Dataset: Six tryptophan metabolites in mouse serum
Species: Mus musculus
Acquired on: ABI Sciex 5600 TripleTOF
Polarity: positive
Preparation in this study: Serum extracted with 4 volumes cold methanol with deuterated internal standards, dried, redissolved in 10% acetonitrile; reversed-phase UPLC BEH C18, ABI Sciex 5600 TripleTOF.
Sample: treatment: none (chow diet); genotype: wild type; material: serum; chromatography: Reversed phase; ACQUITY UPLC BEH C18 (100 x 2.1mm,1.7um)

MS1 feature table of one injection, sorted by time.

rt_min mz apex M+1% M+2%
5.92 820.864 1.3e5 - -
5.92 548.247 1.2e5 - -
5.92 832.357 4.5e4 - -
5.92 565.216 1.4e4 - -
5.92 554.906 1.4e4 - -
5.92 560.227 6.1e3 - -
5.92 848.322 5.9e3 - -
5.96 225.109 2.9e3 - -
6.00 253.103 3.9e3 - -
6.05 770.340 6.1e4 - -
6.13 197.078 7.6e3 - -
6.13 157.085 3.5e3 - -
6.22 333.187 3.1e3 16 -
6.39 241.103 2.8e4 - -
6.39 201.111 2.2e4 10 -
6.43 447.089 5.1e3 - -
6.48 260.185 3.2e4 - -
6.56 241.103 1.6e4 - -
6.56 255.119 3.9e3 - -
6.56 197.116 3.7e3 - -
6.61 377.213 3.0e3 17 -
6.69 285.130 3.8e3 - -
6.78 241.104 6.1e4 11 -
6.78 313.059 3.9e3 - -
6.78 219.122 3.7e3 - -
6.87 285.129 3.0e3 - -
6.95 223.093 4.6e3 - -
6.95 299.145 4.5e3 - -
7.08 54.008 6.8e3 - -
7.21 441.113 4.7e3 - -
7.47 171.100 6.2e4 - -
7.47 211.093 6.2e4 - -
7.47 153.090 6.1e3 - -
7.51 283.048 4.5e3 - -
7.56 256.122 3.5e4 - -
7.56 474.152 3.0e3 - -
7.60 313.160 4.6e4 - -
7.60 273.169 1.1e4 - -
7.60 311.145 7.4e3 18 -
7.60 195.097 3.7e3 - -
